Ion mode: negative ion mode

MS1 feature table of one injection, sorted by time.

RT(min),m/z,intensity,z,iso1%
0.61,205.035,3.3e6,-,-
0.61,176.002,1.5e6,-,-
0.62,247.995,4.3e6,-,-
0.62,540.172,2.0e6,-,-
0.62,283.056,1.7e6,-,-
0.62,316.116,1.7e6,-,-
0.62,346.163,1.6e6,-,-
0.62,318.168,1.2e6,-,-
0.62,268.984,9.9e5,-,-
0.63,226.039,4.0e6,-,-
0.63,366.023,1.9e6,-,-
0.63,327.132,1.8e6,-,-
0.63,194.946,1.7e6,-,-
0.63,259.023,1.3e6,-,-
0.63,322.032,1.3e6,-,-
0.63,313.045,1.2e6,-,-
0.63,264.011,1.1e6,-,-
0.63,315.082,9.0e5,-,-
0.63,148.050,9.0e5,-,-
0.64,242.029,2.3e6,-,-
0.64,487.216,2.0e6,-,-
0.64,168.027,2.0e6,-,-
0.64,216.929,1.8e6,-,-
0.64,266.005,1.7e6,-,-
0.64,291.034,1.5e6,-,-
0.64,216.099,1.3e6,-,-
0.64,385.138,1.2e6,-,-
0.64,257.126,1.2e6,-,-
0.64,263.969,1.2e6,-,-
0.64,290.966,1.0e6,-,-
0.64,319.053,9.5e5,-,-
0.64,335.027,8.8e5,-,-
0.64,301.066,8.6e5,-,-
0.65,439.087,3.1e6,-,-
0.65,297.071,2.9e6,-,-
0.65,455.103,2.5e6,-,-
0.65,248.961,2.2e6,-,-
0.65,235.076,1.7e6,-,-
0.65,244.023,1.3e6,-,-
0.65,488.163,1.1e6,-,-
0.65,176.936,8.9e5,-,-
0.65,357.056,2.4e6,-,-
0.65,150.042,1.9e6,-,-
0.65,265.996,1.4e6,-,-
0.65,303.132,1.2e6,-,-
0.65,290.957,1.1e6,-,-
0.65,219.099,1.0e6,-,-
0.65,379.084,1.0e6,-,-
0.65,155.046,9.1e5,-,-
0.65,259.105,9.1e5,-,-
0.65,214.033,8.8e5,-,-
0.65,226.979,8.7e5,-,-
0.66,293.050,5.0e6,1,11
0.66,377.086,2.9e6,-,-
0.66,227.115,2.8e6,-,-
0.66,380.084,2.2e6,-,-
0.66,129.103,1.3e6,-,-
0.66,313.066,1.2e6,-,-
0.66,215.033,1.1e6,-,-
0.66,343.077,1.0e6,-,-
0.66,157.011,8.5e5,-,-
0.67,341.110,2.4e6,-,-
0.67,216.919,2.3e6,-,-
0.67,704.239,1.7e6,-,-
0.67,164.957,1.7e6,-,-
0.67,251.990,1.1e6,-,-
0.67,404.105,1.1e6,-,-
0.67,262.087,8.6e5,-,-
0.68,288.157,2.4e6,-,-
0.68,302.067,1.1e6,-,-
0.69,575.233,4.5e6,1,25
0.69,242.115,1.3e6,-,-
0.70,239.068,2.0e6,-,-
0.70,355.046,9.4e5,-,-
0.71,185.994,1.1e6,-,-
0.71,357.004,9.7e5,-,-
0.73,304.035,4.6e6,-,-
0.73,138.970,2.0e6,-,-
0.73,334.000,1.3e6,-,-
0.73,137.986,8.3e5,-,-
0.73,488.201,2.6e6,1,26
0.73,213.088,2.5e6,-,-
0.73,360.142,1.8e6,-,-
0.73,232.884,1.0e6,-,-
0.73,150.042,1.0e6,-,-
0.73,237.019,8.6e5,-,-
0.74,265.095,5.2e6,1,14
0.74,256.131,4.1e6,1,14
0.75,196.895,2.6e6,-,-
0.75,243.969,1.3e6,-,-
0.75,278.982,1.3e6,-,-
0.75,136.891,1.1e6,-,-
0.76,73.029,6.2e6,-,-
0.76,134.894,3.1e6,-,-
0.76,313.036,1.0e6,-,-
0.76,188.002,9.0e5,-,-
0.77,112.980,1.5e6,-,-
0.77,314.993,1.5e6,-,-
0.77,97.959,9.9e5,-,-
0.77,273.979,9.8e5,-,-
0.77,194.928,9.3e5,-,-
0.77,377.990,8.8e5,-,-
0.78,187.025,4.2e6,-,-
0.78,287.959,2.2e6,-,-
0.78,133.008,1.4e6,-,-
0.78,317.969,1.1e6,-,-
0.78,301.974,1.1e6,-,-
0.79,331.985,1.3e6,-,-
0.79,98.964,9.8e5,-,-
0.81,412.114,1.0e6,-,-
0.83,117.013,2.2e6,-,-
0.83,116.995,1.5e6,-,-
0.84,117.041,1.5e6,-,-
0.85,117.013,2.8e6,-,-
0.85,252.995,8.8e5,-,-
0.85,257.028,2.6e6,-,-
0.85,211.997,1.7e6,-,-
0.85,366.093,1.2e6,-,-
0.85,213.013,1.1e6,-,-
0.85,139.001,1.0e6,-,-
0.85,273.003,8.5e5,-,-
0.86,290.027,1.4e6,-,-
0.86,284.076,1.4e6,-,-
0.86,264.011,1.3e6,-,-
0.86,206.989,8.8e5,-,-
0.86,284.137,8.7e5,-,-
0.87,128.029,3.5e6,-,-
0.87,117.014,3.0e6,-,-
0.88,247.985,4.7e6,-,-
0.88,263.959,1.4e6,-,-
0.89,167.021,2.8e6,-,-
0.89,284.019,2.6e6,-,-
0.89,116.995,1.1e6,-,-
0.89,456.044,8.8e5,-,-
0.89,128.027,2.2e6,-,-
0.89,280.064,1.6e6,-,-
0.89,127.637,9.1e5,-,-
0.90,128.062,1.6e6,-,-
0.90,354.179,1.4e6,-,-
0.90,267.954,1.0e6,-,-
0.90,220.065,9.6e5,-,-
0.90,491.164,9.1e5,-,-
0.91,295.035,4.2e6,-,-
0.91,244.066,4.2e6,1,17
0.91,98.024,1.4e6,-,-
0.91,212.104,9.7e5,-,-
0.92,310.097,2.0e6,-,-
0.92,225.966,1.1e6,-,-
0.92,251.024,8.5e5,-,-
0.93,513.125,1.5e6,-,-
0.93,373.210,1.1e6,-,-
0.93,422.179,9.4e5,-,-
0.93,387.226,2.6e6,1,25
0.93,311.002,1.9e6,-,-
0.93,228.961,1.9e6,-,-
0.93,156.077,1.8e6,-,-
0.93,218.067,1.6e6,-,-
0.93,362.148,1.4e6,-,-
0.93,319.127,1.1e6,-,-
0.93,276.967,1.0e6,-,-
0.93,258.183,8.4e5,-,-
0.94,395.206,5.5e6,1,17
0.94,203.104,4.7e6,1,15
0.94,390.014,1.5e6,-,-
0.94,313.066,1.3e6,-,-
0.94,128.432,1.0e6,-,-
0.94,202.018,1.0e6,-,-
0.95,332.147,6.0e6,1,15
0.95,350.098,2.3e6,-,-
0.95,186.041,1.5e6,-,-
0.95,152.002,1.1e6,-,-
0.96,288.121,2.8e6,-,-
0.96,224.867,2.1e6,-,-
0.96,128.434,1.7e6,-,-
0.96,272.079,1.6e6,-,-
0.96,127.638,1.5e6,-,-
0.96,324.169,9.6e5,-,-
0.96,246.063,9.6e5,-,-
0.96,117.366,8.8e5,-,-
0.97,377.121,1.2e6,-,-
0.97,373.174,9.4e5,-,-
0.97,328.116,5.6e6,1,14
0.97,205.035,4.4e6,-,-
0.97,399.153,2.9e6,-,-
0.97,297.050,9.7e5,-,-
0.98,134.894,3.4e6,-,-
0.98,298.105,1.8e6,-,-
0.98,178.044,1.8e6,-,-
0.98,191.002,1.6e6,-,-
0.98,136.891,1.3e6,-,-
0.99,173.009,4.9e6,-,-
0.99,211.002,2.2e6,-,-
0.99,218.123,1.4e6,-,-
0.99,505.180,1.3e6,-,-
0.99,176.002,1.0e6,-,-
0.99,260.078,9.2e5,-,-
1.00,273.110,1.2e6,-,-
1.00,319.022,1.1e6,-,-
1.00,143.119,8.8e5,-,-
1.00,418.006,8.6e5,-,-
1.01,257.115,4.5e6,1,13
1.01,308.126,6.5e6,1,15
1.01,333.031,1.9e6,-,-
1.02,282.085,2.8e6,-,-
1.02,317.100,2.0e6,-,-
1.02,295.094,1.4e6,-,-
1.02,156.030,1.1e6,-,-
1.02,250.952,9.2e5,-,-
1.02,181.061,9.0e5,-,-
1.03,474.185,6.6e6,1,21
1.03,128.029,1.9e6,-,-
1.03,414.200,1.4e6,-,-
1.03,236.979,1.4e6,-,-
1.03,339.082,1.1e6,-,-
1.04,216.945,6.1e6,-,-
1.04,275.072,4.2e6,-,-
1.04,235.077,2.6e6,-,-
1.04,262.087,1.8e6,-,-
1.04,279.111,1.3e6,-,-
1.04,246.118,1.1e6,-,-
1.04,281.115,1.0e6,-,-
1.04,117.366,1.0e6,-,-
1.05,231.136,6.7e6,-,-
1.05,129.103,2.0e6,-,-
1.05,286.055,1.7e6,-,-
1.05,286.105,1.6e6,-,-
1.05,119.023,5.9e6,-,-
1.05,117.023,2.9e6,-,-
1.05,227.115,9.5e5,-,-
1.05,252.943,9.1e5,-,-
1.05,116.950,8.9e5,-,-
1.06,117.042,2.2e6,-,-
1.06,420.236,2.0e6,1,32
1.06,419.132,1.1e6,-,-
1.07,236.969,2.3e6,-,-
1.07,259.150,1.8e6,-,-
1.07,116.996,1.7e6,-,-
1.07,117.025,1.5e6,-,-
1.07,496.167,1.3e6,-,-
1.07,399.097,8.8e5,-,-
1.08,273.003,1.9e6,-,-
1.08,74.032,1.2e6,-,-
1.08,383.124,9.6e5,-,-
1.08,459.137,9.5e5,-,-
1.08,232.139,8.6e5,-,-
1.09,117.041,2.7e6,-,-
1.09,206.989,1.9e6,-,-
1.09,139.001,1.6e6,-,-
1.09,185.007,5.3e6,-,-
1.09,361.090,3.2e6,1,16
1.09,264.029,2.0e6,-,-
1.09,252.995,1.5e6,-,-
1.09,222.963,1.2e6,-,-
1.11,206.997,6.9e6,1,7
1.11,331.092,1.2e6,-,-
1.11,287.039,8.9e5,-,-
1.12,248.055,4.4e6,1,13
1.13,128.959,3.7e6,-,-
1.13,164.947,2.3e6,-,-
1.13,198.075,1.7e6,-,-
1.13,264.011,1.4e6,-,-
1.13,363.107,8.7e5,-,-
1.14,131.090,5.7e6,-,-
1.14,123.946,2.2e6,-,-
1.14,313.142,2.1e6,-,-
1.14,219.082,1.7e6,-,-
1.14,221.055,8.6e5,-,-
1.14,298.055,8.4e5,-,-
1.14,186.929,8.3e5,-,-
1.14,289.069,3.8e6,1,14
1.14,172.023,1.7e6,-,-
1.14,110.024,1.7e6,-,-
1.14,103.920,1.5e6,-,-
1.14,241.092,1.4e6,-,-
1.14,240.099,1.3e6,-,-
1.14,180.973,1.1e6,-,-
1.14,391.100,1.0e6,-,-
1.14,248.961,9.8e5,-,-
1.15,357.056,5.1e6,1,11
1.15,256.131,1.4e6,-,-
1.15,255.061,1.1e6,-,-
1.15,307.152,1.1e6,-,-
1.15,157.011,8.4e5,-,-
1.15,377.121,8.4e5,-,-
1.16,199.034,1.1e6,-,-
1.16,188.936,8.7e5,-,-
1.17,131.082,2.8e6,-,-
1.17,213.125,2.5e6,-,-
1.17,380.084,2.2e6,-,-
1.17,279.040,1.4e6,-,-
1.18,164.957,2.5e6,-,-
1.18,373.110,1.1e6,-,-
1.18,395.133,3.0e6,1,30
1.18,113.035,1.5e6,-,-
1.18,93.009,1.2e6,-,-
1.19,396.034,1.1e6,-,-
1.21,342.120,9.6e5,-,-
1.22,226.039,2.2e6,-,-
1.22,168.027,1.8e6,-,-
1.22,232.094,1.3e6,-,-
1.22,214.049,3.5e6,-,-
1.22,333.974,1.3e6,-,-
1.22,117.055,8.7e5,-,-
1.23,175.072,1.6e6,-,-
1.23,205.083,1.4e6,-,-
1.23,266.005,9.7e5,-,-
1.23,165.022,8.7e5,-,-
1.24,164.038,1.8e6,-,-
1.24,313.066,1.6e6,-,-
1.24,265.996,1.1e6,-,-
1.25,214.033,1.2e6,-,-
1.26,102.055,5.9e6,-,-
1.26,319.126,1.0e6,-,-
1.26,216.919,1.7e6,-,-
1.26,390.118,9.9e5,-,-
1.26,186.060,9.4e5,-,-
1.27,245.971,1.0e6,-,-
1.27,251.023,8.7e5,-,-
1.28,219.062,8.5e5,-,-
1.29,135.029,3.8e6,-,-
1.29,165.040,3.6e6,-,-
1.29,196.894,2.8e6,-,-
1.29,329.009,1.7e6,-,-
1.29,233.078,1.3e6,-,-
1.29,382.039,8.5e5,-,-
1.30,260.089,9.0e5,-,-
1.30,244.023,8.4e5,-,-
1.31,180.059,4.2e6,-,-
1.31,135.894,1.1e6,-,-
1.32,499.179,1.3e6,-,-
1.32,286.094,9.3e5,-,-
1.33,239.067,3.7e6,1,13
1.34,213.088,3.6e6,1,12
1.34,387.115,3.5e6,-,-
1.34,357.003,3.2e6,1,22
1.34,271.991,2.1e6,-,-
1.34,355.045,1.4e6,-,-
1.34,196.885,1.1e6,-,-
1.34,199.969,3.1e6,-,-
1.34,136.891,2.7e6,-,-
1.34,278.981,1.9e6,-,-
1.35,377.086,8.8e5,-,-
1.37,327.131,2.2e6,-,-
1.37,198.970,8.6e5,-,-
1.38,94.980,3.8e6,-,-
1.38,366.023,3.1e6,-,-
1.38,99.044,1.7e6,-,-
1.38,346.044,1.5e6,-,-
1.38,260.971,1.1e6,-,-
1.38,443.965,1.1e6,-,-
1.38,297.003,9.9e5,-,-
1.38,442.017,9.1e5,-,-
1.38,270.932,8.5e5,-,-
1.38,381.996,1.5e6,-,-
1.38,442.007,1.4e6,-,-
1.38,311.001,1.3e6,-,-
1.38,181.060,1.2e6,-,-
1.38,463.988,8.4e5,-,-
1.39,200.069,1.7e6,-,-
1.39,267.060,1.4e6,-,-
1.39,544.120,1.3e6,-,-
1.39,297.040,9.9e5,-,-
1.39,235.049,9.6e5,-,-
1.39,261.073,8.6e5,-,-
1.40,297.049,2.1e6,-,-
1.40,262.068,1.3e6,-,-
1.41,444.228,6.0e6,1,24
1.41,217.029,1.0e6,-,-
1.42,331.162,4.8e6,-,-
1.42,469.277,3.5e6,-,-
1.42,492.219,2.8e6,-,-
1.42,309.109,2.4e6,-,-
1.42,401.168,2.2e6,-,-
1.42,445.103,1.9e6,-,-
1.42,302.171,1.7e6,-,-
1.42,335.146,1.5e6,-,-
1.42,200.140,1.4e6,-,-
1.42,309.157,1.4e6,-,-
1.42,432.210,1.1e6,-,-
1.42,475.188,8.7e5,-,-
1.42,606.280,8.5e5,-,-
1.42,274.141,6.2e6,-,-
1.42,332.146,5.5e6,1,15
1.42,318.167,5.5e6,1,15
1.42,412.112,4.5e6,1,18
1.42,420.198,3.8e6,-,-
1.42,521.209,3.3e6,-,-
1.42,376.136,2.7e6,-,-
1.42,392.065,2.7e6,-,-
1.42,447.173,2.2e6,-,-
1.42,371.121,2.2e6,-,-
1.42,172.097,2.1e6,-,-
1.42,502.251,2.0e6,-,-
1.42,348.123,2.0e6,-,-
1.42,197.056,1.9e6,-,-
1.42,630.219,1.8e6,-,-
1.42,466.169,1.8e6,-,-
1.42,158.045,1.7e6,-,-
1.42,473.152,1.7e6,-,-
1.42,232.119,1.7e6,-,-
